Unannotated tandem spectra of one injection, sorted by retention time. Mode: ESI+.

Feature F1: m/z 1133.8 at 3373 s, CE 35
1101.5	100
1102.5	52
1043.5	5
665.3	3
1044.5	2

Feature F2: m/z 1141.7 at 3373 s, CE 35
1081.7	100
1082.7	62
1121.7	42
1083.6	25
1122.7	21
1123.7	11
1084.7	9
1010.5	4
1111.8	4
1054.6	3
1053.6	3
1124.8	2

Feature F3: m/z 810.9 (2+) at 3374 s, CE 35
736.6	100
680.1	60
1164.7	23
666.0	20
737.6	20
722.6	19
788.2	17
1221.8	12
728.0	10
1165.5	9
793.3	7
1222.6	7
681.1	7
1065.4	5
1166.5	5
1066.5	5
538.5	3
1136.8	3

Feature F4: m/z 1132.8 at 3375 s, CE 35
1101.4	100
665.5	3
1043.4	3
1102.5	3

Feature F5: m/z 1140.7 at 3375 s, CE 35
1081.7	100
1082.7	50
1121.7	34
1083.6	24
1122.7	24
1123.7	8
1084.6	7
1011.7	3
1053.7	3
1010.5	3
914.7	3
879.4	2
1054.6	2
1124.8	2

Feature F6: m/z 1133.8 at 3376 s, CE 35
1101.4	100
1102.5	48
1044.6	4
1043.5	3

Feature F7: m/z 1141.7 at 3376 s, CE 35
1081.6	100
1082.6	61
1121.6	39
1083.7	23
1122.7	20
1084.7	8
1123.8	7
1124.8	4
1111.7	3
1010.6	3
1054.7	3
1053.5	2
1011.7	2

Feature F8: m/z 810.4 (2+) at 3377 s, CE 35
736.6	100
680.1	49
722.6	24
1164.7	20
737.6	17
665.9	14
681.0	12
1065.5	10
1165.6	10
727.7	8
793.2	7
1221.6	7
788.6	7
787.9	7
1066.5	6
666.5	6
1166.7	5
1222.7	4

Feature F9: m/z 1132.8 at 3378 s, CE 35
1101.5	100
1102.6	5
1043.5	5
665.4	4

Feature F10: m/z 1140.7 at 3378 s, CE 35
1081.6	100
1082.7	58
1121.7	35
1083.7	25
1122.7	25
1123.7	9
1084.6	5
1010.8	5
1053.6	3
1111.6	2
1012.7	2
914.7	2
1011.7	2
1054.8	2

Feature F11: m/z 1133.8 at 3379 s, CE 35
1101.4	100
1102.6	44
1043.4	3
665.3	2

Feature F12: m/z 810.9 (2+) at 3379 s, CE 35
736.6	100
680.1	57
1164.6	22
737.6	21
681.1	18
722.7	18
788.2	16
666.1	15
1165.8	12
1065.6	11
1221.7	11
727.7	7
793.4	7
667.1	7
994.5	6
1222.8	6
789.0	5
671.9	5

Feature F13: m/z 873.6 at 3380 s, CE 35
593.4	100
533.3	51
594.3	34
534.4	18
592.4	15
595.3	9
535.4	3

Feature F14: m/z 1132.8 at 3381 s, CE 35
1101.4	100
1043.5	5
1102.5	4
1083.5	3
665.2	2

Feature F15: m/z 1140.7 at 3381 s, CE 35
1081.7	100
1082.7	53
1121.7	38
1083.6	24
1122.7	23
1123.7	9
1084.7	5
1010.7	5
1054.0	4
1080.7	3
1111.8	3

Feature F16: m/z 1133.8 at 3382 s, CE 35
1101.5	100
1102.5	49
1043.8	3
665.5	3

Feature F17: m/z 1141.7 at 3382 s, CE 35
1081.7	100
1082.7	59
1121.7	38
1083.7	25
1122.7	23
1123.7	10
1084.7	8
1010.5	4
1124.7	3
1011.6	3
914.4	2
1053.6	2
1054.7	2

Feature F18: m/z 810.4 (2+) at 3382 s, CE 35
736.6	100
680.0	56
722.8	24
737.5	23
1164.6	16
666.0	15
788.2	14
681.0	11
1165.6	11
1065.4	8
666.8	8
1221.6	8
727.7	8
994.6	7
1222.6	7
793.3	6
789.0	4
1166.6	4

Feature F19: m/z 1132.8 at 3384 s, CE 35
1101.5	100
1043.5	6
1102.6	4
665.3	4

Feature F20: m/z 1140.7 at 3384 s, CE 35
1081.6	100
1082.7	62
1121.6	35
1083.6	27
1122.6	23
1123.7	9
1084.7	8
1010.6	4
1053.7	4
1124.7	4
1054.6	3
879.5	3
1111.7	3

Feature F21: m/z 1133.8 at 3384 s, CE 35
1101.5	100
1102.5	42
1043.3	3
892.3	2

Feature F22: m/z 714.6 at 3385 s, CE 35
696.4	100
534.4	17
697.5	5
573.5	3
516.7	3
551.8	3

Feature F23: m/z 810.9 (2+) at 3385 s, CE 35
736.6	100
680.1	52
737.6	21
680.9	19
788.2	17
1164.6	15
722.6	14
1221.7	12
665.9	10
793.4	10
666.5	10
1165.6	9
1065.7	8
1222.6	8
727.7	7
994.6	6
1066.5	5
794.2	5

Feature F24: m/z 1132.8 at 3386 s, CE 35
1101.4	100
1043.5	5
665.3	4
1102.4	4

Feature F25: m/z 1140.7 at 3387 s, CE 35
1081.7	100
1082.7	57
1121.7	37
1083.7	26
1122.7	24
1123.6	9
1084.8	6
1010.6	6
1053.6	4
1054.6	3
1124.6	2
1111.9	2
1011.8	2
879.6	2

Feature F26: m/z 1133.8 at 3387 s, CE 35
1101.5	100
1102.5	47
1043.5	3
1044.5	2

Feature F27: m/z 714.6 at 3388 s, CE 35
696.4	100
534.5	14
697.6	3
516.6	3
573.4	2

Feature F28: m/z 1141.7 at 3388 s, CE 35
1081.7	100
1082.6	67
1121.7	38
1122.7	28
1083.7	25
1123.7	10
1084.7	7
1010.6	6
1053.6	3
1124.8	3
914.7	3
1011.7	3
1054.7	3
1111.7	2

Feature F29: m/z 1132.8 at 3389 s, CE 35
1101.5	100
1043.5	4
1102.5	4

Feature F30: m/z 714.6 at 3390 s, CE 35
696.4	100
534.4	18
697.3	4
516.5	2

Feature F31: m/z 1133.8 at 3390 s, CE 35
1101.4	100
1102.5	45
665.4	3
1043.4	3
1044.3	2

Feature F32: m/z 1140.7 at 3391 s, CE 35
1081.6	100
1082.7	62
1121.7	36
1122.6	22
1083.7	20
1123.7	9
1084.6	7
1010.7	6
1053.6	4
1124.7	2
1011.6	2

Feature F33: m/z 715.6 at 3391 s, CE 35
696.4	100
697.4	36
534.5	18
535.6	6
552.2	6
573.6	5

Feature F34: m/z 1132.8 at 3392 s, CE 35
1101.4	100
1043.5	4
665.3	3
1083.7	3
1102.4	3

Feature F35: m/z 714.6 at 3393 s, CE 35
696.4	100
534.5	16
697.4	3
552.1	3
516.5	3

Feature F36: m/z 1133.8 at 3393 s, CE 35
1101.5	100
1102.5	42
1043.5	3

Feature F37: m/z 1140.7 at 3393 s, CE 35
1081.7	100
1082.7	52
1121.7	42
1122.7	21
1083.6	18
1123.7	10
1084.7	6
1010.5	4
1053.7	4
1054.6	3
1011.6	2
1111.6	2

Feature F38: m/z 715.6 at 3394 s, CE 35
696.4	100
697.4	37
534.4	17
535.5	5
552.1	5
573.5	4

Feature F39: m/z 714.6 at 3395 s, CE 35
696.3	100
534.5	14
697.2	3
516.4	2

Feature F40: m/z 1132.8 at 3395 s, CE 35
1101.4	100
1043.5	4
1102.6	3
665.5	2

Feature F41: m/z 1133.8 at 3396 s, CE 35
1101.5	100
1102.5	38
1043.5	3

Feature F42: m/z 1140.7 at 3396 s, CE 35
1081.6	100
1082.6	55
1121.7	42
1083.6	28
1122.7	25
1123.7	10
1084.8	7
1124.8	3
1010.7	3
1053.7	3
1011.6	2

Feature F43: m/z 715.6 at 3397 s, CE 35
696.4	100
697.4	36
534.4	17
535.5	5
552.1	4
573.4	2

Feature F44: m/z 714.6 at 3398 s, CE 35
696.4	100
534.4	14
516.5	3
573.5	2

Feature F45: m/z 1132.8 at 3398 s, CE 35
1101.5	100
1102.5	3
1043.1	3

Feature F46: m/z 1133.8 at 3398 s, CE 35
1101.4	100
1102.6	46
1043.7	2

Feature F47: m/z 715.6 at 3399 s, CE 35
696.4	100
697.4	41
573.5	17
534.4	17
535.5	5
552.2	4
574.6	4

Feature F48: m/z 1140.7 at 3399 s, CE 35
1081.7	100
1082.7	56
1121.6	35
1122.7	24
1083.7	21
1123.7	9
1084.7	6
1053.7	5
1010.6	4
1011.6	3
1111.6	3
1124.7	2

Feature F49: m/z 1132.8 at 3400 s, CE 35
1101.4	100
1043.4	4
665.3	2
1083.7	2

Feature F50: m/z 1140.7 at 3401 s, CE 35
1081.7	100
1082.7	52
1121.6	36
1083.7	20
1122.7	19
1123.7	7
1084.7	6
1010.5	4
1053.7	4
1111.7	2
1011.4	2

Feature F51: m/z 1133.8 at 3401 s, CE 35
1101.4	100
1102.5	46
1043.5	3
1044.6	3
665.5	2

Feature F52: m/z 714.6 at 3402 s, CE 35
696.4	100
534.4	21
573.4	15
574.5	8
697.4	4
516.6	3
552.0	2

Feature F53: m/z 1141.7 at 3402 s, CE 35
1081.6	100
1082.7	62
1121.7	34
1122.7	28
1083.7	27
1123.7	12
1084.8	6
1011.7	4
1010.7	3
1053.5	3
1124.7	2
1111.7	2

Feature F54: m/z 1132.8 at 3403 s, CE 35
1101.5	100
1043.5	6
1102.6	3
665.2	2
1083.9	2
892.5	2

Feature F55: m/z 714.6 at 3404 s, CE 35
696.4	100
534.3	14
573.4	12
574.5	5
552.1	3
697.3	3

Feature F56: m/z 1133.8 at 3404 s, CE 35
1101.5	100
1102.5	48
665.2	3
1043.5	2
1044.5	2
666.4	2

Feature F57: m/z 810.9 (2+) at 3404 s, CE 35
736.4	100
737.1	98
680.1	92
1164.6	31
666.1	23
788.1	23
680.9	22
722.7	22
1221.6	14
1165.6	14
737.9	11
1065.5	11
793.4	10
727.8	10
788.9	7
1066.5	7
1222.7	7
1166.6	7

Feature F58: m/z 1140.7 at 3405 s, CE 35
1081.7	100
1082.7	52
1121.7	46
1083.7	27
1122.7	24
1123.7	13
1084.8	6
1111.6	4
1010.7	4
1053.5	3
914.7	3
1054.6	2

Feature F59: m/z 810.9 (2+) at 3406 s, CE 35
736.6	100
680.1	56
1164.6	22
722.6	18
737.6	18
788.2	15
681.1	15
665.9	12
1165.6	10
666.6	9
1221.7	8
1065.5	8
793.8	7
1222.7	6
994.5	5
727.8	5
1166.6	4
723.5	4

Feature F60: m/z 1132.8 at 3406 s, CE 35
1101.5	100
1043.5	3
665.0	3

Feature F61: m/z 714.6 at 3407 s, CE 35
696.4	100
534.4	17
573.5	14
697.4	9
574.6	4

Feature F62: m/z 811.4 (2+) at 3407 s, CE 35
736.6	100
680.2	57
666.1	20
737.5	17
722.7	15
1164.6	15
681.0	12
1165.6	12
788.6	9
793.2	9
1221.6	8
787.9	7
1065.5	7
727.7	5
723.6	5
1066.5	5
1222.6	5
738.1	4

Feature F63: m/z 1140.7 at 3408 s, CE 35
1081.6	100
1082.7	56
1121.7	43
1083.7	23
1122.7	20
1123.6	8
1010.7	7
1053.8	4
1011.6	4
1084.6	4
1111.6	3
914.5	3
1112.6	2
879.6	2
1124.8	2

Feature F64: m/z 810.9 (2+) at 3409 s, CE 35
737.1	100
736.4	96
679.8	64
680.6	55
722.7	33
1164.6	33
666.1	31
788.1	22
1165.6	16
793.7	14
1065.6	13
1221.6	11
1222.7	10
789.1	10
738.0	10
667.1	8
792.8	8
1066.6	8

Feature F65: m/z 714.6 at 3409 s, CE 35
696.4	100
573.5	14
534.4	13
697.5	7
574.5	3

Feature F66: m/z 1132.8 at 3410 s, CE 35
1101.4	100
1043.5	4
1102.6	4
1083.7	3
892.2	2
665.4	2

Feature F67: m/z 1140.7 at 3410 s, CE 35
1081.6	100
1082.6	51
1121.7	37
1122.7	27
1083.6	25
1123.8	8
1084.8	7
1111.6	6
1010.6	5
1053.5	4
1011.7	3
1112.6	3
1124.7	3
914.5	2

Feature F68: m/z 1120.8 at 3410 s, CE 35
1102.5	100
666.4	87
1044.5	46
665.5	44
1084.5	41
1101.6	33
975.8	17
893.5	16
1087.5	12
1011.1	12
1051.8	12
1085.7	11
1045.6	10
1103.4	6
852.5	4
766.2	3
637.6	3
647.1	3

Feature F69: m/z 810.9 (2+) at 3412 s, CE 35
737.1	100
736.4	95
680.6	64
679.8	52
722.7	37
1164.6	35
788.1	25
665.9	25
1065.5	19
666.5	15
1165.6	15
1221.6	14
994.5	12
727.8	10
738.0	10
793.4	9
1222.6	7
1066.6	7

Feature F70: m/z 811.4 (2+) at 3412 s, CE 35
737.1	100
680.1	91
736.4	85
1164.6	31
788.2	30
722.7	25
666.1	24
681.1	21
1165.6	17
1221.7	12
1065.5	11
727.8	11
793.6	11
738.1	10
789.1	9
1222.7	9
1166.6	8
1066.6	8

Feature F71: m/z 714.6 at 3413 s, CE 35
696.4	100
534.4	15
573.5	11
697.5	3
574.4	3
516.5	3

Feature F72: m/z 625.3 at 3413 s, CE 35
607.3	100
413.3	66
608.4	39
395.3	24
593.4	14
594.3	13
414.3	11
381.3	7
411.5	7
450.5	5
606.7	5
363.4	5
396.4	5
354.4	5
195.1	5
591.3	4
448.4	3
293.2	2

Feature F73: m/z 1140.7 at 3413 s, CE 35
1081.7	100
1082.7	49
1121.7	44
1122.7	28
1083.6	25
1123.9	7
1084.8	7
1054.8	6
1053.7	4
1010.5	3
1111.9	3
914.5	3
1124.7	3
1055.7	3
1112.8	2
1096.7	2
915.7	2

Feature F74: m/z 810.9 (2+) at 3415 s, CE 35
736.7	100
680.1	57
737.6	19
1164.6	17
681.1	11
1165.5	11
788.6	10
722.5	10
787.9	10
665.9	9
1221.6	8
666.6	8
1065.6	7
723.2	7
793.1	6
1066.7	6
727.8	6
794.1	5

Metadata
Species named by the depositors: Solanum melongena
Instrument: LTQ-FT (Thermo Fisher Scientific)
This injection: cultivar: Senryounigou; organism: Solanum melongena; tissue: fruit
Project: Comparison of metabolites among eggplant fruit tissues
